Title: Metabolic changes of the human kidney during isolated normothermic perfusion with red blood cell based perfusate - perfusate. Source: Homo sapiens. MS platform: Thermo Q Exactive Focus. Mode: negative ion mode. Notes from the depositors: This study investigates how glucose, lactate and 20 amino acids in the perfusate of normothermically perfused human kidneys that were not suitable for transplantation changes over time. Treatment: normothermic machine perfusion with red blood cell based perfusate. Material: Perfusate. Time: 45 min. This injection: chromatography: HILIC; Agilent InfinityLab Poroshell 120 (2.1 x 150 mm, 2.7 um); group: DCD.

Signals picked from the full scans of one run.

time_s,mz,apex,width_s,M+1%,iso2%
327,174.002,2.5e5,72,-,-
327,146.024,6.1e4,254,-,-
328,89.047,2.9e5,3,-,-
328,192.998,4.2e4,42,-,-
328,92.034,4.2e4,4,-,-
328,189.949,3.5e4,29,-,-
328,89.042,6.1e4,12,-,-
328,276.135,5.2e4,30,-,-
328,91.031,4.3e4,43,-,-
329,125.001,1.2e5,57,-,-
329,160.954,9.0e4,253,-,-
329,164.091,6.4e4,230,-,-
329,221.012,1.8e5,38,-,-
329,89.048,1.4e5,2,-,-
329,214.946,1.1e5,41,-,-
329,194.093,5.5e4,249,-,-
329,925.704,4.6e4,39,-,-
329,282.251,4.3e4,3,-,-
329,186.972,4.7e4,16,-,-
329,126.998,4.5e4,38,-,-
329,181.060,4.4e4,27,-,-
330,89.003,2.3e5,2,-,-
330,251.115,7.9e4,44,-,-
330,249.078,3.6e4,42,-,-
330,89.001,3.1e5,3,-,-
330,174.040,7.3e4,39,-,-
330,191.107,4.8e4,76,-,-
331,148.980,1.5e5,65,-,-
331,162.913,4.5e4,57,-,-
331,175.124,7.5e4,255,-,-
331,134.030,4.8e4,35,-,-
331,89.047,3.1e5,3,-,-
331,145.050,6.8e4,77,-,-
331,241.030,3.6e4,43,-,-
332,89.004,9.3e4,1,-,-
332,215.138,5.9e4,207,-,-
332,89.042,5.8e4,4,-,-
332,92.034,4.2e4,4,-,-
333,89.006,4.7e4,6,-,-
333,71.014,4.3e4,13,-,-
333,212.008,3.9e4,24,-,-
333,171.085,4.3e4,6,-,-
333,192.077,5.3e4,225,-,-
333,292.923,3.6e4,33,-,-
335,373.963,3.3e4,19,-,-
335,132.035,3.2e4,61,-,-
336,270.975,6.9e4,38,-,-
336,392.959,4.0e4,2,-,-
336,158.126,3.7e4,80,-,-
336,188.949,2.7e5,53,-,-
336,135.027,1.6e5,49,-,-
336,213.004,1.4e5,58,-,-
336,115.920,1.3e5,56,-,-
336,194.993,3.9e4,47,-,-
337,167.836,1.3e5,30,-,-
337,202.041,1.3e5,41,-,-
337,172.030,6.7e4,52,22,-
337,250.144,4.9e4,347,-,-
337,189.046,2.4e5,44,-,-
337,253.119,8.3e4,46,-,-
337,118.927,4.3e4,7,-,-
337,205.052,3.7e4,38,-,-
337,378.106,3.6e4,31,-,-
337,180.059,2.1e5,43,-,-
337,217.012,1.3e5,45,-,-
337,239.103,6.7e4,48,-,-
337,162.957,3.4e4,38,-,-
338,243.968,9.8e4,43,-,-
338,163.008,4.6e4,76,-,-
338,147.056,4.8e4,175,-,-
339,377.112,8.4e4,33,-,-
339,187.111,3.7e4,18,-,-
339,89.002,2.8e5,4,-,-
339,89.042,5.3e4,7,-,-
339,289.985,4.5e4,30,-,-
340,89.048,2.1e5,2,-,-
340,235.120,6.0e4,231,-,-
341,313.051,8.7e4,39,-,-
341,255.993,3.3e4,5,-,-
341,180.012,3.6e4,27,-,-
342,89.002,2.5e5,2,-,-
342,167.836,1.3e5,4,-,-
342,187.001,4.8e4,43,-,-
342,169.834,1.6e5,149,-,-
342,89.047,2.4e5,3,-,-
342,89.006,4.8e4,12,-,-
342,323.058,3.2e4,9,-,-
343,150.075,4.0e4,211,-,-
343,105.019,5.0e4,35,-,-
344,171.831,8.0e4,54,-,-
345,180.078,6.0e4,219,-,-
345,89.042,5.1e4,4,-,-
345,157.011,1.0e5,126,-,-
345,213.186,4.0e4,8,-,-
346,89.047,2.6e5,4,-,-
346,149.108,2.6e5,245,-,-
347,151.061,1.0e5,65,-,-
347,92.034,4.4e4,6,-,-
347,89.006,4.1e4,3,-,-
347,89.002,2.6e5,3,-,-
347,186.923,4.6e4,39,-,-
348,129.017,9.7e4,117,-,-
348,118.927,4.1e4,11,-,-
349,89.007,4.0e4,3,-,-
350,161.072,4.8e4,226,-,-
350,375.069,4.3e4,34,-,-
350,89.046,2.2e5,3,-,-
351,89.002,2.3e5,4,-,-
352,89.047,1.8e5,3,-,-
353,89.046,2.1e5,6,-,-
354,221.104,1.9e5,303,-,-
354,105.019,4.2e4,8,-,-
354,209.129,3.4e4,82,-,-
355,92.034,4.0e4,3,-,-
356,374.066,2.2e5,42,-,-
356,140.009,3.3e4,65,-,-
356,92.034,4.1e4,2,-,-
357,89.046,1.9e5,4,-,-
358,89.001,1.2e5,1,-,-
358,333.131,3.7e4,77,-,-
358,118.927,3.8e4,69,-,-
359,464.022,4.0e4,24,-,-
359,89.047,1.7e5,4,-,-
359,454.128,4.2e4,42,-,-
359,89.001,9.8e4,1,-,-
360,92.034,4.4e4,4,-,-
360,89.047,1.8e5,2,-,-
360,133.031,1.1e5,101,-,-
361,89.002,1.6e5,6,-,-
362,89.002,1.5e5,3,-,-
362,223.054,1.9e5,42,-,-
362,427.093,1.2e5,40,-,-
363,105.019,4.2e4,6,-,-
363,410.995,3.8e4,26,-,-
364,365.100,1.4e5,37,-,-
364,320.107,6.4e4,38,-,-
364,89.002,1.5e5,8,-,-
364,89.047,1.4e5,4,-,-
365,182.028,1.7e5,42,-,-
365,400.073,6.2e4,39,-,-
368,449.074,6.8e4,34,-,-
368,206.028,3.8e4,36,-,-
368,312.074,5.8e4,36,-,-
368,105.019,3.8e4,3,-,-
371,138.019,9.5e4,56,-,-
371,105.019,3.9e4,3,-,-
372,366.092,3.4e4,35,-,-
374,183.004,9.7e4,43,-,-
374,105.019,4.1e4,5,-,-
375,422.055,3.9e4,30,-,-
376,89.002,1.1e5,2,-,-
376,126.905,4.4e4,140,-,-
377,89.002,1.2e5,2,-,-
378,132.012,5.5e4,47,-,-
380,89.046,1.2e5,2,-,-
381,89.047,9.8e4,8,-,-
381,131.061,4.6e4,213,-,-
381,135.092,6.6e4,245,-,-
384,105.019,4.7e4,8,-,-
384,89.001,9.3e4,9,-,-
384,287.052,7.9e4,48,-,-
385,363.028,6.7e4,40,-,-
385,105.019,4.8e4,4,-,-
385,193.071,4.1e4,43,-,-
385,89.046,5.9e4,4,-,-
387,327.102,5.6e4,38,-,-
387,145.062,4.7e4,43,-,-
389,299.080,5.6e4,43,-,-
391,89.002,8.8e4,6,-,-
395,348.081,3.9e4,36,-,-
396,155.874,5.4e4,125,-,-
396,171.947,4.0e4,57,-,-
396,89.002,7.4e4,2,-,-
397,127.001,1.3e5,4,-,-
398,89.002,7.4e4,2,-,-
398,151.039,4.5e4,40,-,-
399,200.061,7.7e4,39,-,-
399,89.002,7.4e4,2,-,-
401,89.001,6.4e4,2,-,-
402,201.057,2.9e5,46,-,-
402,89.047,7.3e4,18,-,-
404,104.043,9.6e4,43,-,-
406,89.002,6.5e4,14,-,-
408,89.047,5.9e4,4,-,-
410,185.043,4.3e4,41,-,-
410,245.894,1.6e5,50,-,-
412,228.205,3.7e4,103,-,-
414,283.103,5.1e4,26,-,-
418,255.023,3.5e4,36,-,-
419,171.049,3.3e4,37,-,-
420,278.076,5.1e4,51,-,-
420,283.078,4.4e4,81,-,-
420,256.059,3.6e4,62,-,-
422,176.983,3.6e4,68,-,-
424,137.072,5.1e4,279,-,-
424,89.002,3.4e4,2,-,-
428,373.061,7.6e4,54,-,-
428,191.858,5.7e4,61,-,-
429,554.346,5.6e4,24,39,-
429,143.991,4.9e4,73,-,-
429,140.986,8.5e4,112,-,-
431,276.077,1.3e5,58,-,-
432,350.109,4.4e4,23,-,-
432,186.041,4.4e4,33,-,-
432,187.051,3.3e4,26,-,-
433,164.839,4.9e4,10,-,-
436,163.840,9.3e4,60,-,-
438,92.928,1.1e5,2,-,-
438,162.842,4.2e4,35,-,-
440,74.033,3.7e4,109,-,-
441,297.079,5.7e4,58,-,-
441,237.014,3.2e4,51,-,-
441,382.954,3.9e4,36,-,-
442,165.837,8.5e4,57,-,-
443,194.046,7.6e4,24,20,-
444,192.856,6.0e4,76,-,-
444,214.047,4.8e4,124,-,-
445,319.006,5.6e4,35,-,-
445,116.972,5.5e4,87,-,-
446,457.136,4.5e4,31,-,-
449,248.080,3.6e4,42,-,-
450,190.859,8.0e4,81,-,-
450,217.878,4.3e4,59,-,-
451,346.025,8.1e4,39,-,-
454,127.001,2.5e5,76,-,-
455,332.083,1.0e5,75,-,-
456,276.986,4.6e4,50,-,-
457,105.019,8.0e4,59,-,-
458,283.029,1.6e5,56,8,-
459,286.025,4.2e4,49,-,-
463,261.059,7.3e4,49,-,-
464,263.103,6.4e4,13,-,-
464,282.033,4.4e4,42,-,-
464,119.001,3.4e4,6,-,-
465,366.108,2.6e5,27,-,-
465,547.168,4.0e4,23,-,-
465,374.148,9.4e4,24,-,-
465,237.061,3.2e4,10,-,-
465,360.122,9.0e4,36,-,-
465,463.092,6.1e4,15,-,-
465,226.065,4.7e4,33,-,-
466,448.131,5.0e4,37,-,-
466,232.105,3.6e4,32,-,-
466,153.017,7.3e4,54,-,-
467,224.073,1.3e5,49,-,-
467,144.038,5.4e4,42,-,-
467,71.014,2.7e5,25,-,-
467,381.101,4.0e4,41,-,-
467,105.017,3.3e4,75,-,-
468,249.095,2.7e5,40,-,-
468,264.072,2.4e5,36,12,-
468,149.045,1.8e5,58,-,-
468,244.056,9.5e4,23,-,-
468,267.072,5.0e4,43,-,-
470,185.093,7.3e4,58,-,-
470,167.083,4.1e4,56,-,-
471,125.900,4.1e4,7,-,-
472,241.082,1.0e5,37,-,-
472,443.109,8.8e4,14,-,-
472,125.024,6.0e4,55,-,-
472,85.029,7.5e4,70,-,-
472,205.052,6.1e4,52,-,-
472,72.993,3.9e4,55,-,-
473,366.163,7.3e4,30,-,-
473,129.019,3.8e4,42,-,-
473,119.070,3.4e4,2,-,-
473,247.124,4.0e4,43,-,-
474,71.014,2.8e5,8,-,-
474,119.001,3.2e4,5,-,-
474,162.049,7.9e4,49,-,-
474,105.989,3.7e4,116,-,-
475,114.028,4.6e4,46,-,-
475,181.136,3.8e4,6,-,-
476,187.051,3.5e4,91,-,-
476,371.126,3.4e4,8,-,-
476,270.091,6.2e4,83,-,-
477,375.168,3.6e4,41,-,-
477,370.124,2.6e5,39,-,-
477,216.981,1.2e5,15,-,-
477,376.164,1.1e5,46,-,-
477,161.935,3.5e4,34,-,-
478,170.046,5.7e4,16,-,-
478,71.014,2.9e5,2,-,-
479,344.134,8.8e4,22,-,-
479,181.005,4.3e4,6,-,-
479,123.022,3.2e4,37,-,-
480,124.066,6.5e4,57,-,-
480,125.900,3.6e4,8,-,-
481,356.098,5.4e4,14,-,-
481,321.080,1.5e5,45,-,-
481,117.056,4.2e4,37,-,-
482,160.935,2.2e5,132,-,-
482,131.035,1.9e5,61,-,-
482,251.998,4.9e4,12,-,-
482,159.939,1.0e5,131,-,-
482,266.946,5.5e4,11,-,-
482,349.099,1.4e5,15,15,-
482,158.910,3.5e4,82,-,-
482,230.147,3.3e4,9,-,-
483,165.005,1.9e5,18,-,-
483,347.083,6.3e4,10,-,-
483,119.070,3.3e4,9,-,-
483,182.032,2.3e5,16,7,-
483,335.049,1.6e5,10,-,-
483,230.016,1.3e5,14,-,-
483,125.900,5.2e4,4,-,-
483,181.138,4.6e4,5,-,-
484,98.967,6.4e4,1,-,-
484,166.013,9.6e4,14,-,-
484,168.018,6.8e4,14,-,-
484,249.024,3.4e4,13,-,-
485,147.066,1.1e5,53,-,-
485,229.144,2.5e5,9,-,-
485,218.103,1.4e5,10,-,-
485,181.006,6.1e4,12,-,-
486,189.003,3.5e4,9,-,-
486,125.900,5.5e4,3,-,-
486,272.106,5.1e4,24,-,-
487,71.014,2.5e5,5,-,-
488,147.946,3.7e4,19,-,-
488,361.134,2.5e5,32,-,-
489,123.902,1.5e5,73,-,-
489,207.068,9.8e4,35,-,-
489,324.072,5.8e4,13,-,-
489,220.048,2.2e5,35,20,-
489,75.009,1.4e5,24,-,-
489,149.097,1.1e5,18,-,-
489,125.900,6.4e4,5,-,-
489,156.912,5.7e4,88,-,-
489,117.049,3.4e4,37,-,-
489,279.098,5.1e4,5,-,-
490,206.071,3.3e4,26,-,-
491,119.069,3.9e4,11,-,-
491,257.087,3.9e4,13,-,-
491,71.014,2.3e5,5,-,-
491,152.995,5.6e4,11,-,-
492,246.071,1.5e5,31,-,-
492,239.030,3.9e4,27,-,-
492,243.046,3.4e4,5,-,-
493,323.095,1.1e5,26,-,-
493,363.150,2.0e5,23,-,-
493,171.041,8.3e4,6,-,-
493,338.117,7.9e4,7,-,-
493,203.053,1.7e5,34,-,-
493,263.074,1.6e5,33,-,-
493,362.138,3.6e4,25,-,-
494,125.900,4.6e4,4,-,-
494,160.061,6.9e4,13,-,-
494,116.035,5.2e4,11,-,-
495,119.000,3.8e4,26,-,-
496,229.119,1.7e5,14,12,-
496,137.035,8.7e4,116,-,-
496,125.900,3.8e4,4,-,-
496,249.061,3.7e4,7,-,-
496,328.124,2.2e5,9,-,-
496,71.014,2.1e5,7,-,-
496,299.007,1.1e5,35,-,-
497,399.127,4.6e4,20,-,-
497,281.997,4.0e4,24,-,-
497,292.115,3.4e4,9,-,-
497,185.993,6.1e4,7,-,-
498,181.136,7.9e4,5,-,-
498,326.109,5.1e4,10,-,-
498,332.095,5.0e4,6,-,-
498,119.069,3.8e4,11,-,-
498,329.128,3.2e4,8,-,-
498,210.038,1.6e5,7,-,-
498,315.142,5.5e4,9,-,-
498,209.063,3.2e4,19,-,-
498,227.960,2.8e5,7,-,-
498,415.120,1.3e5,7,20,-
498,279.059,6.6e4,5,-,-
498,228.960,3.2e4,7,-,-
499,213.012,8.5e4,7,-,-
499,181.005,6.7e4,12,-,-
499,105.019,6.9e4,14,-,-
499,129.032,3.8e4,7,-,-
500,227.129,3.9e4,12,-,-
500,150.017,3.8e4,7,-,-
501,306.993,7.7e4,41,-,-
501,450.146,3.3e4,18,-,-
502,280.092,3.5e4,34,-,-
503,71.014,1.4e5,2,-,-
503,138.860,4.5e4,133,-,-
503,383.134,9.9e4,7,-,-
503,127.076,8.8e4,8,-,-
503,215.129,8.1e4,7,-,-
503,125.900,4.5e4,14,-,-
504,346.150,1.2e5,29,-,-
504,432.136,4.3e4,28,-,-
504,284.049,1.1e5,49,-,-
504,310.150,9.6e4,28,-,-
504,147.045,3.9e4,15,-,-
504,468.157,5.7e4,31,-,-
505,71.014,1.4e5,4,-,-
505,141.067,1.6e5,10,-,-
505,162.893,3.4e4,57,-,-
505,326.087,2.8e5,8,16,-
505,375.058,5.5e4,39,-,-
505,472.142,3.5e4,7,-,-
